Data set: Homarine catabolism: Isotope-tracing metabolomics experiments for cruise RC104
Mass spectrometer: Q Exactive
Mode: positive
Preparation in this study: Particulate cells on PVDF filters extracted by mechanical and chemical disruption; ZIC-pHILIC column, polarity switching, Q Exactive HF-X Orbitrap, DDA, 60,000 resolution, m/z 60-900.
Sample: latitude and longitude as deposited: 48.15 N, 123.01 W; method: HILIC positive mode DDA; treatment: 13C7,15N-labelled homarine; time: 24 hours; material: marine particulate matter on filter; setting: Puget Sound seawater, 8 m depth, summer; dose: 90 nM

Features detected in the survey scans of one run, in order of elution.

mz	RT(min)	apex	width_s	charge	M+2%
294.1810	9.23	8.0e3	22	-	-
131.0816	9.23	7.3e3	34	-	-
121.0965	9.25	8.8e3	20	-	-
73.0785	9.25	8.2e3	20	-	-
425.0128	9.27	2.5e4	43	-	-
423.0149	9.27	2.3e4	44	-	-
244.1290	9.27	8.0e3	51	-	-
335.9849	9.27	7.8e3	21	-	-
140.0376	9.29	3.9e4	28	-	-
299.8839	9.29	1.7e4	46	-	-
154.1339	9.29	1.4e4	17	-	-
65.0267	9.29	6.6e3	16	-	-
166.0628	9.32	3.7e4	16	-	-
168.0599	9.32	1.7e4	9	-	-
160.1332	9.32	1.6e4	25	-	-
302.8413	9.32	9.6e3	46	-	-
162.0194	9.32	7.7e3	16	-	-
112.0760	9.32	7.3e3	32	-	-
186.1853	9.32	7.2e3	31	-	-
224.0562	9.34	1.4e4	49	-	-
224.0950	9.34	1.0e4	31	-	-
156.0786	9.37	6.8e4	16	1	-
109.0763	9.37	5.0e4	16	-	-
110.0841	9.37	3.8e4	13	-	-
194.1023	9.37	3.4e4	21	-	-
137.0709	9.37	1.2e4	20	-	-
331.2337	9.37	9.9e3	20	-	-
298.1495	9.37	9.4e3	35	-	-
255.0206	9.37	7.5e3	17	-	-
212.2120	9.37	6.8e3	16	-	-
227.9803	9.39	2.2e4	34	-	-
119.0830	9.39	2.0e4	11	-	-
196.0638	9.39	1.3e4	17	-	-
154.5833	9.39	1.2e4	19	-	-
155.5819	9.39	1.1e4	19	-	-
421.0168	9.39	9.3e3	40	-	-
117.1024	9.39	6.9e3	14	-	-
164.0917	9.41	3.1e4	46	-	-
536.1650	9.41	7.4e3	31	-	-
288.2028	9.44	5.1e4	31	-	-
520.3549	9.44	1.9e4	49	-	-
240.1089	9.44	1.8e4	22	-	-
332.1925	9.44	9.9e3	31	-	-
352.2591	9.44	7.8e3	14	-	-
128.1434	9.44	7.0e3	25	-	-
337.9828	9.44	7.0e3	20	-	-
129.0659	9.44	6.7e3	21	-	-
192.1229	9.46	3.1e4	14	-	-
183.1604	9.46	2.6e4	78	-	-
216.9542	9.46	1.1e4	41	-	-
175.0577	9.46	1.1e4	22	-	-
272.1490	9.46	8.9e3	39	-	-
511.2397	9.46	8.1e3	27	-	-
196.0968	9.49	2.9e4	20	-	-
304.8393	9.49	1.6e4	55	-	-
116.0934	9.49	1.0e4	6	-	-
243.9579	9.51	3.1e4	55	-	-
84.0579	9.51	2.6e4	57	-	-
176.1281	9.51	2.5e4	24	-	-
289.1756	9.51	1.6e4	58	-	-
116.0477	9.51	1.5e4	8	-	-
120.0657	9.51	1.2e4	43	-	-
201.8973	9.51	8.7e3	15	-	-
343.8664	9.51	8.2e3	10	-	-
193.1335	9.51	8.2e3	45	-	-
275.1752	9.51	6.9e3	25	-	-
285.0957	9.53	1.3e4	22	-	-
200.9334	9.53	1.1e4	58	-	-
161.1283	9.53	8.6e3	24	-	-
109.1015	9.53	7.3e3	15	-	-
82.0657	9.53	6.8e3	29	-	-
71.0628	9.53	6.6e3	7	-	-
199.0376	9.55	5.2e4	50	-	-
306.0806	9.55	4.5e4	17	1	-
120.0779	9.55	1.4e4	18	-	-
322.0546	9.55	1.3e4	11	-	-
327.1582	9.55	1.2e4	12	-	-
294.0614	9.55	1.0e4	15	-	-
121.0875	9.58	7.6e4	15	-	-
197.0396	9.58	4.9e4	50	-	-
138.0526	9.58	3.2e4	17	-	-
200.0682	9.58	3.0e4	36	-	-
140.8712	9.58	2.2e4	54	-	-
166.0645	9.58	2.1e4	20	-	-
184.1081	9.58	1.9e4	17	-	-
120.0842	9.58	1.5e4	17	-	-
226.1073	9.58	1.5e4	76	-	-
153.0537	9.58	1.1e4	22	-	-
75.0762	9.58	1.0e4	16	-	-
231.1337	9.58	7.7e3	10	-	-
176.9923	9.60	3.8e4	34	-	-
121.0812	9.60	3.6e4	15	-	-
167.9218	9.60	2.7e4	66	-	-
225.9823	9.60	2.0e4	39	-	-
263.1600	9.60	1.5e4	12	-	-
143.0485	9.60	8.8e3	41	-	-
154.0570	9.60	7.0e3	11	-	-
120.1021	9.60	6.6e3	11	-	-
260.1967	9.62	3.4e4	47	-	-
115.7483	9.62	1.6e4	12	-	-
329.0573	9.62	9.9e3	22	-	-
304.1864	9.62	8.8e3	27	-	-
235.0804	9.62	7.1e3	33	-	-
73.0403	9.62	6.6e3	14	-	-
200.9804	9.65	5.7e4	44	-	-
241.9599	9.65	3.2e4	53	-	-
156.1019	9.65	3.0e4	22	-	-
165.0677	9.65	2.5e4	64	-	-
128.9536	9.65	1.8e4	31	-	-
329.1568	9.65	1.1e4	22	-	-
122.0064	9.65	9.1e3	29	-	-
283.9064	9.65	7.7e3	29	-	-
274.1646	9.65	7.7e3	29	-	-
110.0603	9.65	7.1e3	23	-	-
124.0413	9.67	3.9e4	82	-	-
95.0443	9.67	1.1e4	21	-	-
324.2167	9.67	9.6e3	55	-	-
135.0301	9.67	9.0e3	16	-	-
289.2061	9.67	8.2e3	19	-	-
252.1440	9.69	2.7e4	25	-	-
234.1335	9.69	1.1e4	24	-	-
184.1332	9.69	8.1e3	25	-	-
272.1425	9.69	7.8e3	54	-	-
82.0143	9.69	7.7e3	24	-	-
186.1124	9.69	7.7e3	18	-	-
123.0999	9.72	5.8e4	269	-	-
141.0508	9.72	5.7e4	58	-	-
133.0989	9.72	5.0e4	8	-	-
198.9743	9.72	3.3e4	33	-	-
178.9984	9.72	2.6e4	51	-	-
244.1178	9.72	2.3e4	99	-	-
162.1277	9.72	1.9e4	26	-	-
145.0989	9.72	1.6e4	12	-	-
116.0790	9.72	1.5e4	10	-	-
116.0022	9.72	1.4e4	50	-	-
258.1335	9.72	9.8e3	11	-	-
118.1228	9.72	8.1e3	46	-	-
65.0267	9.72	6.8e3	14	-	-
310.1395	9.74	1.2e4	39	-	-
127.0866	9.74	9.4e3	7	-	-
117.1137	9.76	2.2e4	22	-	-
143.0108	9.76	1.4e4	21	-	-
232.9876	9.76	8.3e3	14	-	-
304.2480	9.76	7.6e3	51	-	-
153.0900	9.79	2.2e4	14	-	-
109.0814	9.79	1.2e4	14	-	-
116.1266	9.79	1.2e4	96	-	-
88.0956	9.79	1.1e4	46	-	-
218.1024	9.79	8.3e3	12	-	-
120.0809	9.79	7.3e3	21	-	-
303.1549	9.81	7.2e4	20	1	-
152.0739	9.81	4.5e4	16	-	-
161.0960	9.81	2.2e4	59	-	-
259.1287	9.81	1.5e4	19	-	-
155.0872	9.81	1.0e4	5	-	-
260.8899	9.81	8.5e3	10	-	-
257.1528	9.83	6.1e4	36	-	-
270.1481	9.83	1.6e4	24	-	-
277.0164	9.83	9.5e3	19	-	-
184.1445	9.83	8.7e3	54	-	-
174.1489	9.85	3.0e4	17	-	-
188.0917	9.85	1.3e4	36	-	-
149.1285	9.85	1.0e4	11	-	-
112.0760	9.85	6.6e3	9	-	-
215.1059	9.87	3.6e4	12	-	-
80.9484	9.87	2.9e4	41	-	-
227.1137	9.87	1.2e4	32	-	-
91.1235	9.87	8.1e3	16	-	-
132.1296	9.90	6.6e4	11	-	-
131.9604	9.90	3.1e4	20	-	-
104.1074	9.90	1.4e4	33	-	-
268.0790	9.90	1.2e4	8	-	-
195.1211	9.90	9.6e3	42	-	-
240.0954	9.90	8.8e3	8	-	-
144.0785	9.92	5.3e4	13	-	-
136.0616	9.92	4.0e4	27	-	-
218.1498	9.92	1.7e4	9	-	-
95.0443	9.92	1.4e4	9	-	-
228.2321	9.92	1.4e4	26	-	-
345.2242	9.92	1.2e4	23	-	-
127.0997	9.92	1.2e4	12	-	-
86.0799	9.92	1.1e4	16	-	-
107.0494	9.92	8.8e3	17	-	-
277.0892	9.94	8.0e4	13	-	-
124.0438	9.94	1.6e4	5	-	-
215.0890	9.94	1.5e4	22	-	-
98.9846	9.97	7.8e4	40	-	-
218.1135	9.97	7.4e4	30	-	-
121.0320	9.97	6.2e4	11	-	-
132.4947	9.97	5.9e4	19	-	-
300.1651	9.97	4.5e4	11	-	-
189.1233	9.97	3.9e4	17	-	-
194.0448	9.97	3.8e4	21	-	-
761.0103	9.97	3.5e4	16	-	-
147.0439	9.97	3.2e4	14	-	-
145.0721	9.97	2.6e4	11	-	-
128.0707	9.97	2.4e4	17	-	-
184.1809	9.97	1.9e4	18	-	-
192.1231	9.97	1.7e4	12	-	-
172.1331	9.97	1.4e4	26	-	-
245.0953	9.97	1.3e4	17	-	-
112.0953	9.97	1.3e4	9	-	-
759.0136	9.99	4.5e4	25	-	-
172.0369	9.99	4.2e4	36	-	-
143.1542	9.99	4.2e4	144	-	-
119.0494	9.99	3.8e4	17	-	-
140.0211	9.99	3.2e4	11	-	-
228.0687	9.99	2.5e4	36	-	-
132.0772	9.99	2.4e4	14	-	-
132.1247	9.99	1.9e4	13	-	-
295.1287	9.99	1.9e4	17	-	-
66.0345	9.99	1.8e4	29	-	-
148.0919	9.99	1.8e4	13	-	-
97.0401	9.99	1.7e4	14	-	-
132.2093	9.99	1.5e4	13	-	-
229.1545	9.99	1.4e4	13	-	-
190.1437	10.01	6.7e4	18	-	-
173.0921	10.01	6.6e4	16	-	-
123.0442	10.01	6.6e4	22	-	-
151.0423	10.01	5.3e4	16	-	-
755.0192	10.01	4.0e4	33	-	-
132.0843	10.01	2.5e4	11	-	-
183.0781	10.01	2.1e4	13	-	-
255.1072	10.01	1.8e4	23	-	-
212.0740	10.01	1.4e4	31	-	-
95.0496	10.03	5.3e4	26	-	-
60.0581	10.03	4.3e4	17	-	-
91.0547	10.03	4.2e4	26	-	-
187.1441	10.03	1.9e4	86	-	-
223.0965	10.03	1.5e4	11	-	-
576.0318	10.03	1.4e4	8	-	-
132.1300	10.05	5.5e4	16	-	-
256.0814	10.05	5.2e4	19	-	-
252.1439	10.05	1.6e4	6	-	-
96.0812	10.07	3.5e4	134	-	-
124.0394	10.07	3.3e4	29	-	-
177.0869	10.07	3.1e4	36	-	-
140.0106	10.07	3.0e4	27	-	-
573.0363	10.07	1.6e4	8	-	-
131.1183	10.07	1.2e4	8	-	-
135.0761	10.09	6.7e4	9	-	-
102.1281	10.09	5.1e4	126	-	-
556.0540	10.09	2.8e4	8	-	-
753.0224	10.09	2.6e4	30	-	-
135.4531	10.12	4.3e4	19	-	-
60.0581	10.12	4.1e4	20	-	-
135.0218	10.12	3.4e4	5	-	-
124.0428	10.12	3.1e4	15	-	-
83.0561	10.12	1.5e4	6	-	-
134.9010	10.14	5.9e4	15	-	-
215.0889	10.14	2.2e4	18	-	-
135.0678	10.16	4.3e4	16	-	-
166.1089	10.16	4.0e4	28	-	-
134.6437	10.16	3.6e4	10	-	-
134.9367	10.16	3.2e4	20	-	-
62.0191	10.16	2.3e4	9	-	-
135.1579	10.16	2.1e4	10	-	-
167.1058	10.18	6.9e4	24	-	-
168.1092	10.18	6.5e4	24	-	-
179.0736	10.18	6.3e4	20	-	-
757.0163	10.18	6.3e4	26	-	-
135.0644	10.18	5.6e4	12	-	-
135.1297	10.18	5.1e4	14	-	-
146.0642	10.18	4.4e4	23	-	-
139.0422	10.18	3.6e4	15	-	-
149.0824	10.18	3.4e4	8	-	-
141.1386	10.18	3.0e4	34	-	-
163.0924	10.20	7.3e4	25	-	-
233.1244	10.20	4.7e4	14	-	-
261.1443	10.20	4.7e4	32	-	-
166.1025	10.20	2.8e4	17	-	-
88.0221	10.20	2.7e4	25	-	-
102.1281	10.22	4.8e4	14	-	-
164.0896	10.22	3.6e4	21	-	-
178.1226	10.22	2.8e4	40	-	-
65.0228	10.22	2.7e4	14	-	-
139.1230	10.24	7.7e4	34	-	-
73.0291	10.24	6.1e4	17	-	-
62.0192	10.24	5.4e4	12	-	-
148.0967	10.24	5.0e4	13	-	-
61.0114	10.24	4.5e4	10	-	-
174.1125	10.24	3.1e4	24	-	-
215.0886	10.24	2.1e4	17	-	-
114.0552	10.26	7.0e4	16	-	-
120.0241	10.26	6.7e4	13	-	-
135.0843	10.26	5.1e4	10	-	-
135.0776	10.26	4.9e4	15	-	-
193.0893	10.26	4.1e4	8	-	-
135.0730	10.26	4.0e4	10	-	-
163.1095	10.26	2.3e4	11	-	-
662.0603	10.26	2.2e4	24	-	-
83.0659	10.26	1.8e4	17	-	-
135.1931	10.29	5.0e4	15	-	-
718.0223	10.29	4.9e4	43	-	-
87.0446	10.29	3.8e4	12	-	-
135.1228	10.29	3.1e4	13	-	-
130.1593	10.29	2.7e4	7	-	-
135.0229	10.29	2.5e4	7	-	-
60.0451	10.31	7.4e4	88	-	-
497.0597	10.31	4.3e4	31	-	-
720.0190	10.31	4.1e4	29	-	-
147.1145	10.31	4.0e4	12	-	-
71.0377	10.31	3.0e4	30	-	-
134.9715	10.31	2.8e4	10	-	-
105.0905	10.31	2.3e4	38	-	-
135.0192	10.33	7.7e4	11	-	-
91.0296	10.33	4.6e4	113	-	-
194.0097	10.33	4.5e4	25	-	-
61.0404	10.33	4.2e4	48	-	-
84.0579	10.33	4.0e4	22	-	-
129.0929	10.33	2.4e4	16	-	-
128.6878	10.35	4.1e4	15	-	-
129.4458	10.35	3.7e4	20	-	-
609.0568	10.35	3.6e4	25	-	-
161.1073	10.35	2.2e4	39	-	-
101.0827	10.36	4.2e4	5	-	-
450.0477	10.36	3.1e4	30	-	-
67.0424	10.36	2.7e4	47	-	-
151.0827	10.36	2.3e4	14	-	-
261.1491	10.36	2.1e4	11	-	-
73.0348	10.36	1.4e4	25	-	-
262.1455	10.38	5.5e4	14	-	-
101.0714	10.38	4.6e4	19	-	-
340.1228	10.38	3.5e4	14	-	-
127.0503	10.38	2.8e4	10	-	-
88.0399	10.38	2.6e4	22	-	-
553.5576	10.38	2.6e4	15	-	-
708.0730	10.38	2.3e4	27	-	-
114.1154	10.38	1.6e4	20	-	-
162.1276	10.38	1.3e4	78	-	-
501.0539	10.40	4.4e4	27	-	-
549.0645	10.40	3.0e4	30	-	-
115.0868	10.40	2.7e4	26	-	-
656.0693	10.40	2.4e4	10	-	-
129.0933	10.40	2.3e4	8	-	-
232.0437	10.40	2.1e4	36	-	-
68.0502	10.40	1.5e4	72	-	-
165.0580	10.40	1.5e4	21	-	-
283.0498	10.42	5.3e4	47	-	-
605.0628	10.42	5.0e4	21	-	-
88.0641	10.42	4.8e4	53	-	-
714.0280	10.42	2.7e4	16	-	-
722.0163	10.42	2.4e4	18	-	-
129.0393	10.42	2.3e4	16	-	-
230.0467	10.42	1.7e4	34	-	-
739.1010	10.42	1.6e4	20	-	-
237.1463	10.45	5.6e4	12	-	-
723.0518	10.45	3.8e4	43	-	-
604.0647	10.45	3.8e4	23	-	-
557.0526	10.45	3.4e4	34	-	-
870.0789	10.45	3.1e4	17	-	-
658.0664	10.45	2.9e4	15	-	-
148.1120	10.45	2.8e4	56	-	-
821.0697	10.45	2.8e4	17	-	-
99.0557	10.45	2.7e4	17	-	-
222.1158	10.45	2.2e4	13	-	-
215.0887	10.45	2.2e4	10	-	-
185.1285	10.45	2.0e4	16	-	-
872.0765	10.47	7.3e4	25	-	-
499.0568	10.47	6.6e4	22	-	-
138.0220	10.47	5.1e4	42	-	-
123.0918	10.47	3.5e4	62	-	-
312.5469	10.47	3.1e4	26	-	-
420.5504	10.47	2.7e4	29	-	-
235.2140	10.47	2.3e4	9	-	-
237.0901	10.47	2.1e4	10	-	-
171.1855	10.47	1.9e4	15	-	-
741.0977	10.47	1.7e4	40	-	-
175.1230	10.47	1.6e4	12	-	-
90.0612	10.47	1.6e4	40	-	-
143.0639	10.47	1.4e4	13	-	-
874.5726	10.47	1.4e4	14	1	-
871.0777	10.49	4.2e4	26	-	-
608.0587	10.49	3.5e4	15	-	-
819.0723	10.49	2.6e4	29	-	-
365.5502	10.49	2.3e4	19	-	-
241.1546	10.49	1.9e4	80	-	-
495.0630	10.49	1.8e4	14	-	-
714.5639	10.49	1.7e4	21	-	-
711.5682	10.49	1.2e4	16	-	-
185.0920	10.49	1.2e4	17	-	-
345.0025	10.49	1.2e4	33	-	-
391.0532	10.52	7.2e4	30	-	-
606.0616	10.52	4.6e4	30	-	-
716.0251	10.52	3.2e4	53	-	-
389.0562	10.52	3.2e4	30	-	-
274.1872	10.52	2.8e4	27	-	-
366.5486	10.52	2.4e4	15	-	-
289.0410	10.52	2.1e4	38	-	-
158.1176	10.52	2.1e4	10	-	-
172.1161	10.52	1.9e4	42	-	-
226.1589	10.52	1.9e4	37	-	-
552.5588	10.52	1.8e4	28	-	-
421.5489	10.52	1.6e4	29	-	-
869.0798	10.52	1.4e4	23	-	-
163.0966	10.52	1.2e4	13	-	-
395.0474	10.53	3.7e4	27	-	-
311.5482	10.53	3.5e4	31	-	-
337.0513	10.53	2.5e4	28	-	-
603.0657	10.53	2.2e4	27	-	-
